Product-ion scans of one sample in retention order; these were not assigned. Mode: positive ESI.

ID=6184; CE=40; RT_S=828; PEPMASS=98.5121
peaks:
56.050;19
57.045;100
57.053;15
96.952;12
END

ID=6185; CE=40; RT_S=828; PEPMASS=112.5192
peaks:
59.931;6
89.002;65
90.001;12
98.007;100
99.006;13
107.012;11
END

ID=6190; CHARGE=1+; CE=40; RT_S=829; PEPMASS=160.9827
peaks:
53.017;100
62.924;85
106.844;88
END

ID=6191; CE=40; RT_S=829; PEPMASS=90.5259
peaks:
62.446;100
64.249;87
66.920;85
74.624;78
81.389;92
88.563;92
END

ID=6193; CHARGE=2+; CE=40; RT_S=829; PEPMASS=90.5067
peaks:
66.156;95
74.405;91
75.475;95
97.871;94
100.654;100
119.352;100
121.770;90
END

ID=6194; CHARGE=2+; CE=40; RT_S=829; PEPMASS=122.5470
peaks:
56.965;77
58.505;8
67.510;36
70.013;9
76.515;40
79.018;87
79.520;3
85.520;6
88.023;100
88.525;6
90.526;14
97.029;10
99.531;14
END

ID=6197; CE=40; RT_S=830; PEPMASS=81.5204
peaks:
50.249;7
54.034;100
73.370;8
77.668;7
END

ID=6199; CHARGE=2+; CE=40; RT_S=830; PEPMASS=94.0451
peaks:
51.023;3
54.034;13
59.521;15
62.024;3
62.306;3
68.050;3
68.527;6
71.029;100
71.530;14
72.057;3
80.034;58
80.536;5
82.537;18
89.540;3
118.036;3
151.169;3
END

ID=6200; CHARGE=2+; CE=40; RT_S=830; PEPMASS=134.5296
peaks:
61.928;2
71.029;2
90.001;65
90.503;3
91.001;34
99.006;100
99.507;7
100.006;61
100.508;3
101.509;24
102.010;2
102.508;16
108.011;16
109.011;8
110.514;11
111.514;3
114.017;2
119.957;21
120.965;10
121.957;11
121.966;6
122.964;3
137.967;17
139.967;10
142.973;2
END

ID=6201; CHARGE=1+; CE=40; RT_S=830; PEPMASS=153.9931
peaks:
71.940;15
72.937;100
90.001;86
90.948;52
91.000;33
92.077;19
99.006;98
100.006;60
108.011;12
108.958;7
110.071;7
113.963;28
119.957;15
120.965;9
131.974;42
137.968;8
END

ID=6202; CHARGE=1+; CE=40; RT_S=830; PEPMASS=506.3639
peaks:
69.987;16
86.096;100
98.984;18
125.000;22
163.016;29
506.360;99
END

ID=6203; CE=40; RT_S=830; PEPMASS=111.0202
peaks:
62.938;5
72.937;4
87.004;42
88.004;49
89.002;17
96.009;8
97.010;100
98.008;5
106.015;19
END

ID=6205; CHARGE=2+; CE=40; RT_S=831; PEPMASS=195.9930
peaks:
51.940;38
67.935;13
68.943;43
72.937;13
83.930;12
84.938;25
85.945;24
95.049;43
102.948;67
103.949;8
103.956;27
113.964;13
118.943;22
119.951;30
121.028;11
121.967;8
125.964;60
126.972;30
131.951;10
131.974;24
132.959;10
140.951;8
141.959;10
142.967;11
143.974;44
144.983;10
149.059;7
149.962;48
153.959;9
155.974;100
167.070;12
167.971;9
172.977;11
178.991;35
190.989;8
382.860;7
END

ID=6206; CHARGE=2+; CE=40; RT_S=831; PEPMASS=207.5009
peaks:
56.965;2
68.943;4
84.960;100
102.970;19
115.964;7
120.981;8
125.986;3
143.996;14
155.975;4
178.990;2
END

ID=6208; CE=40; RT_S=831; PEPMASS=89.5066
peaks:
51.912;86
58.645;100
62.073;82
68.352;98
83.231;83
END

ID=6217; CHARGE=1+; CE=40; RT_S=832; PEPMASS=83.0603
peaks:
56.050;23
83.061;100
END

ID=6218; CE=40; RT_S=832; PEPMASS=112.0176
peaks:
88.004;41
89.002;51
97.010;100
98.007;76
107.012;9
END

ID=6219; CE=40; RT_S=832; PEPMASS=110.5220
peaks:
72.908;3
72.937;5
74.997;5
84.003;5
87.004;74
88.004;76
96.009;22
97.010;100
106.015;14
END

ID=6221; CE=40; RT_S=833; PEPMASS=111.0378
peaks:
87.004;54
88.004;79
89.002;17
96.010;8
97.009;100
98.007;28
106.015;17
END

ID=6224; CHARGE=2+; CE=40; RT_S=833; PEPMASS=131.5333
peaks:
57.935;2
76.496;2
78.999;4
87.004;5
88.004;62
88.506;3
89.002;14
97.010;100
97.512;4
98.007;27
99.512;23
100.510;6
106.015;15
107.012;4
108.517;13
109.515;3
115.964;21
116.972;8
117.959;6
133.974;14
135.970;4
138.980;4
END

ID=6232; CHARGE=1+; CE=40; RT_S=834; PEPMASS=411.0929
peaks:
51.275;5
80.588;5
82.951;6
92.076;10
123.639;5
129.372;5
411.093;100
END

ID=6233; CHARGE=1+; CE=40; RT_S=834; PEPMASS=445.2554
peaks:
86.097;7
91.058;27
123.985;7
162.028;8
354.124;8
359.029;10
413.930;7
445.257;100
END

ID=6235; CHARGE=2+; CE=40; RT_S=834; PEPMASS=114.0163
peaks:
58.348;2
59.521;4
62.929;7
67.054;3
68.526;5
69.070;4
71.029;100
71.530;13
73.804;3
74.060;6
76.073;3
80.034;47
82.537;20
83.060;14
90.001;29
91.001;24
92.000;5
92.557;3
99.006;42
100.006;34
101.509;4
102.509;4
110.514;6
119.957;15
120.958;3
121.957;4
121.965;22
123.964;11
131.437;3
137.968;11
138.969;3
139.967;4
169.362;3
END

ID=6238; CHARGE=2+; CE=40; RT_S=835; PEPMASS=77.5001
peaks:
56.125;11
60.045;100
67.137;11
72.752;12
END

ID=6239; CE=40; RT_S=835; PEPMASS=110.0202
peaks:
71.941;4
72.937;4
74.998;9
77.999;5
84.003;6
86.006;5
87.004;100
88.004;31
96.009;33
97.010;62
106.015;4
END

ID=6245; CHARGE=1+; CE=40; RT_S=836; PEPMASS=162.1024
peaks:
73.035;39
90.984;37
131.072;38
132.991;55
151.038;50
162.102;100
END

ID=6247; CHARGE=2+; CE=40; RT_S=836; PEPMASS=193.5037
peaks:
73.666;10
84.937;14
102.948;89
123.439;9
125.964;100
135.044;60
143.975;48
155.974;84
168.903;10
169.283;10
178.990;22
223.886;10
END

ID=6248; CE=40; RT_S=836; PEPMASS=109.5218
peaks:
71.940;5
72.937;6
74.998;13
77.999;3
84.003;8
86.007;5
87.004;100
90.948;3
96.009;26
98.014;4
END

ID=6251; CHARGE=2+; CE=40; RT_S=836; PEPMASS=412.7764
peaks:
61.320;11
86.097;100
91.184;12
107.789;11
116.022;13
123.820;12
125.000;16
163.015;15
237.363;13
319.194;58
337.204;79
360.222;14
426.295;14
457.634;13
506.362;61
534.447;14
END

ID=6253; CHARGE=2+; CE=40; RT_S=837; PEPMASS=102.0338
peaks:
56.965;6
59.061;22
60.045;100
61.040;11
61.048;6
67.510;2
76.515;3
88.023;3
END

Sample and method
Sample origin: Canis lupus familiaris
Acquired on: Thermo Q Exactive Orbitrap
Material: serum
Sample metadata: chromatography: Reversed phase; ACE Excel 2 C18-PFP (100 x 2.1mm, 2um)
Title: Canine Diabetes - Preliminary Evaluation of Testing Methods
